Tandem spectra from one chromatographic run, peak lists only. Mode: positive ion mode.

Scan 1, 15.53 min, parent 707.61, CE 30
662.11 (415), 509.32 (417), 370.95 (433), 283.92 (472), 246.27 (427), 226.74 (413), 222.90 (999), 222.89 (782), 125.10 (424), 77.39 (418), 74.15 (408), 71.17 (423), 62.99 (476), 62.98 (486)

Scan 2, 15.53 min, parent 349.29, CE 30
301.48 (999), 282.34 (704), 271.99 (705), 187.41 (835), 76.36 (612), 65.37 (781), 65.36 (722), 62.82 (771), 59.83 (636), 58.77 (776), 58.07 (642), 53.95 (717)

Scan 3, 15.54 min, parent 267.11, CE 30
242.91 (818), 166.09 (864), 152.35 (821), 115.32 (789), 106.60 (803), 81.75 (913), 73.98 (829), 70.71 (798), 68.33 (961), 68.25 (999), 62.94 (951), 54.55 (828), 54.35 (868)

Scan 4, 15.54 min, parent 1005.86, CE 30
941.78 (421), 609.49 (405), 562.41 (398), 468.38 (387), 258.13 (422), 249.41 (394), 223.85 (665), 223.84 (999), 150.00 (403), 144.83 (367), 142.39 (388), 97.47 (393), 94.08 (379), 77.19 (385)

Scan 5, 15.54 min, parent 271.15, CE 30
221.92 (999), 157.07 (197), 132.71 (197), 97.94 (194), 97.38 (196), 91.52 (193), 80.83 (236), 77.36 (209), 75.53 (201), 71.04 (249), 65.47 (201), 65.37 (198), 62.86 (208), 59.72 (200)

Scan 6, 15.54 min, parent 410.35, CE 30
404.13 (646), 224.56 (999), 177.70 (647), 135.72 (527), 129.98 (536), 116.01 (543), 87.24 (563), 84.49 (541), 73.77 (748), 67.62 (539), 65.38 (563), 62.86 (609), 62.86 (601), 61.41 (519)

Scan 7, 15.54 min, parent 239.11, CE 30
224.23 (999), 217.95 (319), 187.60 (290), 162.18 (278), 143.83 (292), 110.28 (349), 99.47 (319), 97.54 (378), 96.15 (291), 77.85 (380), 77.23 (301), 73.98 (327), 68.30 (325), 58.96 (280)

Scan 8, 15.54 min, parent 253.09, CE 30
225.33 (999), 205.52 (500), 204.06 (474), 203.37 (419), 159.48 (521), 159.25 (434), 154.27 (430), 144.86 (464), 139.63 (551), 131.00 (474), 112.68 (453), 68.09 (524), 68.07 (455), 65.39 (451)

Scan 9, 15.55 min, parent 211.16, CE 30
200.55 (999), 198.32 (934), 173.24 (820), 165.50 (920), 147.92 (863), 113.94 (835), 80.76 (870), 77.27 (882), 75.81 (942), 65.37 (869), 64.23 (911), 62.87 (924), 62.86 (891), 50.68 (901)

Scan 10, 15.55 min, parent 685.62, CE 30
445.59 (431), 357.13 (416), 345.13 (485), 301.50 (503), 301.48 (439), 264.62 (437), 256.84 (380), 243.37 (419), 222.09 (999), 222.07 (986), 157.93 (400), 77.09 (392), 71.05 (387), 66.91 (380)

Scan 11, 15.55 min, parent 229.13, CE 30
208.12 (890), 189.34 (811), 187.21 (851), 131.51 (771), 88.33 (784), 84.51 (825), 80.75 (815), 74.87 (868), 70.96 (839), 68.10 (793), 67.97 (774), 62.83 (767), 62.81 (999), 62.17 (799)

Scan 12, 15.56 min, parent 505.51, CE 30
393.16 (219), 376.77 (206), 301.49 (414), 225.09 (214), 221.21 (541), 221.19 (999), 167.73 (202), 151.72 (202), 143.80 (192), 71.64 (239), 68.78 (193), 66.10 (192), 66.04 (215), 63.41 (210)

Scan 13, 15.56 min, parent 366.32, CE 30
301.49 (398), 285.18 (162), 221.68 (999), 200.06 (161), 196.20 (159), 194.69 (183), 131.33 (163), 131.13 (174), 125.93 (161), 79.06 (176), 71.06 (160), 65.52 (215), 65.49 (187), 62.31 (174)

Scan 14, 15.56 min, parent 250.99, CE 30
224.27 (860), 224.26 (999), 198.32 (565), 194.41 (628), 127.89 (629), 117.14 (534), 103.24 (501), 83.85 (555), 77.73 (510), 64.54 (548), 60.59 (553), 57.73 (586), 55.46 (519), 51.93 (610)

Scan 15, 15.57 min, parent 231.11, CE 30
222.97 (999), 222.96 (735), 211.89 (589), 181.71 (529), 131.92 (483), 128.29 (469), 119.11 (468), 106.45 (459), 105.46 (489), 87.39 (559), 68.20 (474), 65.46 (456), 65.39 (451), 65.25 (464)

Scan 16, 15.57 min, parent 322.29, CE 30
224.92 (999), 154.87 (330), 150.88 (352), 139.05 (330), 77.19 (357), 72.21 (380), 70.87 (379), 69.16 (354), 68.11 (361), 68.09 (442), 65.45 (359), 65.40 (394), 62.94 (388), 61.92 (360)

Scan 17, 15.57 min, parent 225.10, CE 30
185.18 (805), 175.39 (990), 165.01 (885), 105.03 (894), 90.35 (841), 89.00 (760), 81.19 (819), 80.74 (829), 77.24 (779), 76.90 (799), 75.96 (824), 73.90 (999), 65.44 (781), 62.86 (858)

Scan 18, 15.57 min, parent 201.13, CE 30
167.97 (991), 152.76 (999), 141.18 (879), 123.48 (831), 106.96 (904), 90.84 (911), 84.51 (964), 65.70 (926), 65.41 (878), 65.39 (885), 56.54 (897), 54.90 (922), 54.45 (877), 52.15 (872)

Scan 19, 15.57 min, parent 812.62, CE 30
432.92 (453), 385.40 (574), 301.50 (893), 301.48 (999), 167.51 (424), 159.26 (479), 103.72 (446), 82.44 (431), 75.57 (468), 68.92 (441), 66.80 (441), 63.37 (460), 63.34 (455), 62.15 (503)

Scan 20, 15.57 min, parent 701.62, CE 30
677.28 (437), 426.35 (373), 412.30 (401), 393.48 (383), 331.96 (415), 224.84 (999), 209.97 (385), 193.44 (379), 87.51 (386), 77.35 (385), 77.32 (433), 65.41 (432), 65.40 (383), 60.42 (416)

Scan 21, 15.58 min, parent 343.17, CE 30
315.05 (457), 303.15 (528), 301.50 (999), 230.32 (476), 208.46 (451), 183.09 (437), 159.30 (443), 132.00 (458), 101.19 (501), 89.04 (458), 65.42 (485), 60.94 (472), 56.56 (440), 51.18 (484)

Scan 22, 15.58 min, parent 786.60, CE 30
638.11 (288), 469.40 (272), 301.49 (999), 247.38 (333), 213.39 (289), 179.36 (300), 176.71 (291), 132.48 (331), 107.56 (268), 99.56 (267), 88.40 (268), 75.42 (289), 65.39 (296), 55.00 (270)

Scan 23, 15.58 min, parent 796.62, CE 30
407.93 (558), 325.55 (440), 301.50 (596), 301.48 (999), 288.60 (469), 287.96 (449), 287.33 (424), 241.86 (444), 163.69 (489), 102.10 (488), 91.25 (448), 79.72 (450), 68.72 (434), 63.39 (538)

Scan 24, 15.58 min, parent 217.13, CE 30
206.05 (795), 156.16 (627), 121.79 (651), 120.58 (605), 100.10 (699), 97.44 (634), 77.33 (672), 73.56 (675), 68.25 (714), 68.20 (999), 65.61 (594), 63.65 (598), 61.12 (656)

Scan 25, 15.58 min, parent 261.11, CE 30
254.89 (888), 232.44 (999), 198.84 (879), 159.06 (926), 137.11 (834), 102.00 (845), 100.38 (962), 98.98 (847), 83.92 (868), 50.68 (805)

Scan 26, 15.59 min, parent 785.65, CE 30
633.45 (128), 317.29 (118), 301.49 (314), 220.67 (999), 141.92 (110), 103.87 (115), 96.43 (115), 74.16 (122), 71.04 (112), 68.25 (135), 65.55 (125), 65.52 (159), 62.98 (126), 60.60 (116)

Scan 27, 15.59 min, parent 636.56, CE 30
580.60 (138), 453.33 (146), 301.50 (197), 301.48 (252), 220.67 (222), 220.65 (999), 220.64 (166), 157.47 (141), 141.53 (141), 74.80 (141), 71.72 (160), 66.11 (169), 63.58 (144), 63.53 (158)

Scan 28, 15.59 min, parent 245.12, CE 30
113.82 (905), 80.12 (816), 77.60 (919), 67.64 (775), 67.55 (790), 67.52 (856), 67.50 (867), 64.96 (777), 64.93 (765), 64.82 (929), 62.40 (806), 62.35 (999), 59.95 (831), 54.85 (851)

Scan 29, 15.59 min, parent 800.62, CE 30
775.91 (259), 301.48 (327), 221.10 (449), 221.08 (999), 165.60 (244), 110.62 (243), 76.74 (244), 73.56 (275), 70.69 (262), 70.49 (241), 67.79 (306), 65.03 (247), 63.74 (238), 63.47 (250)

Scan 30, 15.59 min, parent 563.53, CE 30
418.20 (306), 364.26 (267), 222.77 (394), 222.76 (999), 210.97 (264), 132.72 (277), 122.87 (262), 90.01 (302), 80.28 (266), 70.57 (298), 70.56 (316), 67.72 (318), 67.71 (295), 60.16 (305)

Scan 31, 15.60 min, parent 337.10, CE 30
301.48 (289), 256.38 (301), 245.77 (320), 222.75 (999), 222.74 (343), 163.40 (310), 100.58 (314), 77.61 (337), 75.58 (291), 74.38 (359), 72.04 (316), 63.54 (290), 63.11 (321), 50.63 (289)

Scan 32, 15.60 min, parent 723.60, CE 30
709.10 (658), 674.76 (673), 668.38 (682), 309.71 (667), 255.11 (636), 251.51 (628), 225.40 (999), 225.39 (776), 104.70 (664), 94.46 (674), 84.39 (691), 84.24 (639), 74.36 (627), 65.35 (669)

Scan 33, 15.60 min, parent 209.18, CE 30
153.63 (930), 150.18 (804), 131.64 (858), 123.12 (825), 106.12 (918), 96.56 (999), 79.20 (839), 77.31 (930), 74.41 (942), 71.00 (859), 70.80 (979), 65.53 (814), 65.44 (814), 55.61 (864)

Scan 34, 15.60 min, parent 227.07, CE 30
141.76 (716), 133.28 (745), 112.73 (659), 88.39 (814), 77.20 (793), 70.86 (854), 68.07 (731), 67.52 (679), 64.82 (790), 62.81 (999), 62.78 (983), 56.72 (820), 51.41 (645)

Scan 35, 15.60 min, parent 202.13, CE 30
110.85 (766), 103.30 (777), 83.36 (745), 80.71 (799), 80.42 (735), 76.19 (734), 73.83 (812), 70.91 (915), 70.82 (898), 68.09 (999), 68.06 (904), 65.39 (896), 65.27 (755), 63.61 (797)

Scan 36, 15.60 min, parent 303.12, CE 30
223.26 (775), 223.25 (999), 207.98 (477), 203.67 (559), 68.76 (554), 68.74 (536), 68.72 (492), 63.76 (450), 60.97 (544), 55.74 (555)

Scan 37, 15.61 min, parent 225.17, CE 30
225.33 (999), 217.25 (392), 102.74 (353), 86.04 (388), 75.53 (376), 71.02 (442), 65.50 (355), 65.38 (386), 62.97 (369)

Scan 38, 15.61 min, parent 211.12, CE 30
207.29 (828), 151.69 (844), 102.10 (999), 74.09 (904), 74.00 (764), 65.46 (813), 65.37 (755), 62.94 (706), 59.65 (940), 57.73 (792), 53.68 (878)

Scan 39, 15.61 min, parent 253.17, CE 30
250.62 (197), 229.64 (189), 221.94 (999), 155.47 (202), 119.56 (213), 90.31 (189), 90.16 (201), 77.22 (183), 71.01 (266), 70.92 (194), 65.45 (196), 65.35 (190), 62.90 (241), 57.08 (192)

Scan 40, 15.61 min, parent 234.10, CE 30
224.67 (999), 192.61 (494), 162.32 (411), 148.68 (413), 121.71 (418), 113.11 (442), 103.90 (446), 71.54 (561), 68.74 (437), 68.47 (449), 65.94 (427), 65.93 (486), 62.50 (404), 54.42 (394)

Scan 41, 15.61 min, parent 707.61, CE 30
301.50 (590), 301.48 (999), 245.43 (384), 238.30 (376), 182.23 (343), 139.14 (351), 126.60 (397), 119.23 (362), 71.17 (370), 71.09 (368), 68.32 (364), 65.61 (341), 63.02 (351), 55.78 (378)

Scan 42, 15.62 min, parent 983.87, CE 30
922.71 (729), 815.03 (644), 408.77 (596), 352.80 (588), 262.50 (589), 261.55 (632), 233.16 (578), 225.59 (999), 175.75 (644), 173.17 (582), 142.10 (581), 120.06 (618), 73.98 (580), 70.97 (643)

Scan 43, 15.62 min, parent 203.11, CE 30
173.92 (806), 162.90 (853), 150.99 (827), 145.39 (830), 104.52 (878), 96.34 (940), 85.76 (733), 85.29 (850), 82.75 (758), 81.66 (851), 59.68 (819), 56.92 (768), 53.77 (999)

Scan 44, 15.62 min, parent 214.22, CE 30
184.78 (802), 177.35 (885), 149.97 (760), 147.36 (821), 141.55 (831), 134.71 (835), 128.13 (910), 107.37 (999), 102.16 (902), 101.21 (810), 77.34 (765), 71.14 (844), 71.03 (787), 71.00 (765)

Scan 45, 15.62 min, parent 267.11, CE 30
243.61 (400), 232.60 (397), 222.89 (999), 211.45 (372), 125.45 (348), 122.59 (443), 98.00 (443), 65.44 (438), 65.36 (421), 64.65 (409), 57.70 (299), 50.73 (454)

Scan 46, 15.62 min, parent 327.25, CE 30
225.16 (999), 210.34 (463), 155.39 (446), 152.89 (484), 131.13 (500), 113.60 (445), 84.40 (440), 70.91 (518), 68.17 (607), 65.44 (550), 65.37 (442), 65.35 (560), 57.60 (504), 56.33 (456)

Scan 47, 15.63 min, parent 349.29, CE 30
301.49 (999), 265.08 (322), 235.45 (325), 178.56 (355), 174.59 (331), 166.46 (341), 148.68 (315), 107.71 (317), 97.01 (336), 87.95 (363), 77.10 (310), 68.97 (366), 67.97 (361), 65.32 (332)

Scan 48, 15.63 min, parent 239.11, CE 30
223.85 (999), 223.84 (466), 160.60 (381), 97.36 (373), 94.86 (363), 93.78 (421), 88.49 (382), 85.27 (368), 80.72 (367), 77.29 (444), 71.01 (405), 68.14 (440), 65.42 (424), 62.90 (372)

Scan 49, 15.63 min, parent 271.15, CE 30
257.98 (902), 165.57 (818), 165.02 (904), 164.15 (746), 140.53 (807), 102.22 (770), 80.81 (855), 77.33 (834), 73.14 (782), 68.20 (768), 68.16 (999), 68.15 (872), 65.47 (859), 55.62 (742)

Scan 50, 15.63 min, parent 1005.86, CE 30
766.76 (224), 519.30 (208), 458.20 (210), 336.06 (255), 301.49 (412), 269.26 (207), 221.92 (999), 128.02 (203), 98.70 (197), 80.77 (212), 77.35 (178), 70.86 (198)

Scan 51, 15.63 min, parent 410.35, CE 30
335.39 (352), 246.02 (335), 224.56 (999), 184.17 (407), 166.81 (347), 161.10 (380), 154.43 (313), 141.29 (391), 140.90 (357), 104.80 (360), 77.20 (380), 70.92 (381), 70.90 (393), 65.34 (315)

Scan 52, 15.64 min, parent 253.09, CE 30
234.87 (876), 150.50 (900), 145.69 (954), 122.94 (991), 84.52 (973), 84.45 (899), 84.45 (910), 80.60 (851), 74.04 (999), 70.47 (857), 62.84 (914), 56.04 (877), 55.85 (849), 51.56 (873)

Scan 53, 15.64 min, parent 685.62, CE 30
534.57 (635), 363.66 (481), 275.16 (584), 225.33 (999), 180.25 (579), 144.11 (493), 142.59 (628), 137.80 (551), 102.67 (497), 86.54 (469), 82.38 (486), 73.99 (481), 68.07 (587), 68.00 (667)

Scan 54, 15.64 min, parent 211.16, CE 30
150.27 (955), 127.99 (859), 112.01 (901), 88.51 (973), 84.58 (947), 79.94 (944), 77.37 (807), 70.98 (947), 70.90 (999), 68.17 (968), 66.49 (952), 62.93 (931), 60.57 (860), 54.17 (823)

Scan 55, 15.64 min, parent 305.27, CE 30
289.60 (620), 269.78 (520), 224.38 (999), 215.80 (602), 145.07 (494), 132.74 (539), 132.60 (524), 84.38 (516), 79.70 (494), 68.12 (506), 65.37 (481), 62.28 (490), 56.40 (507), 51.31 (477)

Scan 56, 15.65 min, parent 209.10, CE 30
201.50 (734), 176.67 (738), 176.06 (712), 159.31 (727), 126.23 (789), 93.13 (673), 92.71 (883), 77.33 (694), 71.08 (843), 68.02 (936), 65.43 (999), 62.88 (692), 62.78 (804), 52.36 (779)

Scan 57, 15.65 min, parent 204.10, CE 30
185.79 (841), 140.65 (777), 136.42 (771), 128.05 (871), 90.80 (837), 80.69 (815), 73.99 (916), 69.14 (999), 68.07 (792), 68.07 (898), 65.42 (904), 65.37 (819), 57.50 (784), 51.23 (699)

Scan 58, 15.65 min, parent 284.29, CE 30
223.59 (965), 223.57 (999), 199.17 (709), 173.83 (608), 164.38 (614), 139.48 (634), 126.89 (617), 114.84 (581), 111.16 (603), 82.34 (638), 68.74 (666), 68.63 (699), 65.96 (614), 64.83 (575)

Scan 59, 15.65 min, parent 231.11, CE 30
222.39 (999), 195.99 (224), 179.38 (246), 86.90 (216), 77.69 (217), 71.09 (220), 68.23 (248), 68.15 (254), 67.33 (213), 54.67 (203), 51.59 (184)

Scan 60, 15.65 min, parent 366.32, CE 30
301.49 (360), 255.55 (164), 221.68 (999), 184.33 (184), 184.30 (164), 168.88 (174), 122.81 (169), 102.10 (165), 94.91 (193), 84.56 (165), 74.17 (166), 71.03 (167), 70.10 (167), 62.98 (167)

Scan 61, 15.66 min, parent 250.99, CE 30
242.42 (330), 241.33 (370), 224.26 (999), 158.88 (343), 138.11 (341), 96.98 (326), 95.58 (342), 71.87 (355), 68.73 (340)

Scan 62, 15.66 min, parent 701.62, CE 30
643.61 (468), 361.35 (482), 312.34 (502), 249.73 (481), 225.66 (999), 197.00 (513), 143.89 (480), 126.11 (452), 74.00 (472), 71.08 (501), 68.14 (531), 62.90 (463), 62.87 (462), 51.15 (442)

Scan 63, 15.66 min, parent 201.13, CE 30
194.17 (835), 115.26 (760), 114.97 (695), 89.76 (689), 74.03 (824), 73.96 (999), 68.41 (727), 68.10 (792), 68.05 (689), 62.89 (670), 60.45 (791), 58.80 (659), 54.60 (659), 50.32 (707)

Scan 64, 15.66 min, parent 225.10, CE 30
224.79 (228), 222.97 (999), 190.97 (228), 159.78 (219), 102.16 (227), 97.31 (247), 77.24 (232), 75.24 (223), 73.98 (228), 68.06 (242), 65.41 (263), 65.39 (246), 60.98 (219), 51.90 (209)

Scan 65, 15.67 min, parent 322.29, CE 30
314.63 (533), 301.50 (999), 301.48 (858), 274.99 (639), 237.69 (531), 145.05 (566), 115.26 (662), 102.80 (551), 102.10 (588), 73.85 (561), 70.89 (562), 65.34 (581), 62.79 (574), 62.77 (673)

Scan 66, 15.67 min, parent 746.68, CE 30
682.13 (292), 509.39 (295), 326.25 (275), 301.48 (999), 293.97 (257), 81.45 (289), 77.85 (267), 68.64 (276), 65.89 (280), 65.88 (278), 63.44 (280), 62.42 (278), 61.00 (267), 60.92 (317)

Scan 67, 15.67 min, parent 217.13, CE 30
172.04 (980), 107.83 (776), 107.71 (881), 104.84 (875), 88.53 (799), 71.04 (974), 68.19 (863), 68.18 (841), 68.18 (973), 65.49 (760), 65.48 (909), 63.37 (832), 62.94 (757), 59.33 (999)

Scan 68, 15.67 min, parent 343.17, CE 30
280.66 (439), 233.83 (414), 224.84 (999), 224.83 (561), 113.25 (492), 92.73 (406), 77.27 (457), 70.97 (441), 68.12 (518), 68.11 (589), 65.44 (406), 65.36 (452), 65.35 (504), 55.19 (420)

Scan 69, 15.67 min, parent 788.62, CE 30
741.74 (217), 466.11 (163), 353.05 (173), 301.48 (291), 221.56 (999), 92.76 (176), 84.49 (194), 81.96 (183), 71.00 (190), 70.96 (175), 68.13 (195), 68.12 (223), 65.41 (181), 62.85 (184)

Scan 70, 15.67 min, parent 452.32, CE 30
294.73 (206), 292.26 (223), 289.71 (218), 221.56 (999), 221.54 (385), 212.67 (238), 140.29 (215), 123.66 (217), 115.58 (223), 91.07 (212), 89.60 (213), 86.38 (210), 71.69 (215), 68.81 (233)

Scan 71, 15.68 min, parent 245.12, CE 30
208.60 (792), 204.30 (745), 168.92 (874), 136.75 (653), 123.96 (647), 109.03 (709), 107.58 (719), 77.28 (644), 68.17 (658), 68.12 (729), 68.10 (844), 66.63 (725), 65.47 (999), 62.93 (699)

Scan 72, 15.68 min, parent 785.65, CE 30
732.40 (311), 439.74 (345), 439.16 (320), 229.29 (299), 222.58 (999), 214.66 (325), 166.04 (339), 145.57 (298), 131.95 (325), 84.64 (302), 83.30 (300), 71.09 (302), 68.90 (295), 62.95 (333)

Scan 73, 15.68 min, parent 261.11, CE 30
232.70 (938), 194.21 (813), 139.43 (793), 131.30 (812), 121.05 (999), 102.09 (826), 70.96 (886), 68.08 (919), 65.42 (881), 65.38 (830), 65.35 (796), 62.91 (818), 60.03 (906), 59.09 (936)

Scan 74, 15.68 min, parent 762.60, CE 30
445.74 (542), 349.57 (500), 320.01 (474), 307.33 (533), 301.50 (737), 301.48 (999), 254.44 (472), 120.81 (632), 102.54 (477), 93.64 (469), 77.90 (488), 77.36 (490), 63.50 (474), 60.96 (474)

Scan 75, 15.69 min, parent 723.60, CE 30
301.48 (244), 298.18 (164), 271.90 (156), 221.09 (999), 149.26 (146), 107.88 (158), 94.48 (148), 84.75 (158), 81.03 (145), 73.76 (154), 71.16 (161), 68.32 (160), 65.62 (166), 52.62 (147)

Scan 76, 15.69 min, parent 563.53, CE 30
350.46 (351), 286.65 (273), 233.57 (289), 222.76 (999), 161.28 (226), 140.54 (238), 109.95 (236), 97.30 (237), 77.55 (228), 77.33 (241), 68.16 (276), 68.15 (328), 65.49 (233), 53.15 (238)

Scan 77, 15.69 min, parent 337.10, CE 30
224.82 (999), 224.81 (551), 217.55 (508), 181.57 (440), 177.17 (465), 128.40 (397), 102.08 (395), 100.58 (403), 95.88 (416), 85.47 (443), 80.75 (453), 77.31 (419), 74.94 (459), 70.04 (440)

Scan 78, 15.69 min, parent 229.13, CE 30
224.80 (999), 109.74 (491), 107.72 (482), 96.10 (432), 82.89 (389), 76.23 (399), 74.61 (440), 63.49 (446), 61.04 (428)

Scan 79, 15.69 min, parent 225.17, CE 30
225.39 (999), 199.85 (534), 197.73 (578), 185.75 (556), 135.74 (515), 80.83 (615), 76.86 (554), 76.86 (578), 68.12 (721), 68.07 (519), 66.18 (492), 65.43 (539), 64.55 (496), 62.84 (549)

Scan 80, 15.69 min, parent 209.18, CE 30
201.69 (962), 187.70 (877), 186.49 (901), 182.41 (930), 176.76 (976), 173.09 (940), 132.93 (858), 122.29 (950), 107.06 (911), 88.76 (836), 79.24 (905), 68.08 (999), 62.83 (956), 59.73 (895)

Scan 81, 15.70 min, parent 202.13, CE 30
184.42 (883), 165.78 (894), 135.13 (901), 85.34 (929), 76.57 (876), 73.00 (852), 68.14 (883), 65.38 (860), 64.81 (837), 62.89 (879), 62.84 (976), 59.76 (999), 58.18 (839), 56.76 (848)

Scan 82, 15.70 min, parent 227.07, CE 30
222.52 (999), 197.89 (262), 179.78 (269), 171.44 (245), 101.26 (205), 92.72 (219), 86.32 (223), 65.43 (214), 65.34 (202), 62.93 (220), 62.89 (232), 60.50 (218), 59.29 (246), 58.87 (253)

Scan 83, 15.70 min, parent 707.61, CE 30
618.26 (340), 224.22 (999), 124.45 (354), 110.20 (332), 107.58 (351), 96.69 (361), 90.96 (342), 88.52 (363), 74.08 (366), 73.96 (340), 71.05 (314), 71.04 (351), 68.16 (382), 65.51 (327)

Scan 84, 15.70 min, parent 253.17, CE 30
221.94 (999), 203.19 (179), 157.72 (153), 154.50 (154), 139.77 (166), 128.29 (185), 111.21 (185), 99.23 (174), 80.93 (176), 69.41 (165), 68.27 (166), 65.49 (175), 56.05 (207), 50.48 (156)

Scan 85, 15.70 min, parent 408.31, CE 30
396.83 (452), 355.87 (388), 301.48 (999), 293.98 (385), 266.67 (381), 249.02 (407), 230.43 (398), 213.06 (489), 193.74 (425), 113.58 (432), 102.26 (396), 102.01 (399), 89.80 (444), 65.36 (432)

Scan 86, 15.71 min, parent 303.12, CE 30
290.79 (359), 242.69 (337), 240.64 (314), 226.20 (337), 223.25 (999), 161.88 (358), 150.96 (331), 103.08 (330), 89.37 (323), 68.67 (394), 65.89 (371), 64.84 (346), 63.49 (332), 50.70 (362)

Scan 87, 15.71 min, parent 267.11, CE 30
245.00 (693), 232.26 (683), 231.37 (726), 225.60 (904), 225.59 (999), 211.39 (684), 199.05 (655), 163.41 (661), 71.83 (656), 67.99 (826), 65.45 (698), 65.44 (754), 65.38 (679), 51.59 (676)

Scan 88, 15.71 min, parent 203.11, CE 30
201.39 (640), 161.36 (720), 109.58 (716), 109.14 (722), 106.06 (582), 102.09 (999), 76.17 (648), 65.64 (672), 65.54 (715), 58.22 (629), 51.72 (576), 50.36 (711)

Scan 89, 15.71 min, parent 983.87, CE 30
492.43 (619), 408.77 (719), 315.04 (555), 227.48 (474), 225.24 (999), 211.40 (526), 184.83 (524), 174.59 (508), 124.69 (485), 115.26 (584), 102.10 (525), 74.03 (468), 73.76 (495), 68.10 (501)

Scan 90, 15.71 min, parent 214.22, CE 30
195.56 (788), 189.36 (815), 149.54 (835), 135.09 (820), 120.18 (810), 102.25 (773), 99.07 (910), 97.20 (767), 84.67 (869), 82.70 (818), 80.85 (960), 77.37 (999), 60.58 (809), 57.52 (833)

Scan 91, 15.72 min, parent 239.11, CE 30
226.73 (301), 222.90 (486), 222.89 (999), 187.89 (300), 140.49 (307), 102.09 (339), 97.98 (316), 86.75 (306), 73.44 (299), 68.15 (299), 65.57 (301), 65.50 (315), 63.03 (323), 60.49 (300)

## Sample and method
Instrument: Thermo Q Exactive HF-X Orbitrap
Run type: pooled QC
Method: reversed phase C30, polarity switching
Sample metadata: material: Blood (plasma); sample source: Plasma VLDL Fraction; chromatography: Reversed phase; Thermo Accucore C30 (150 x 2.1 mm, 2.6 µm); sec fraction: QC Pool
Project: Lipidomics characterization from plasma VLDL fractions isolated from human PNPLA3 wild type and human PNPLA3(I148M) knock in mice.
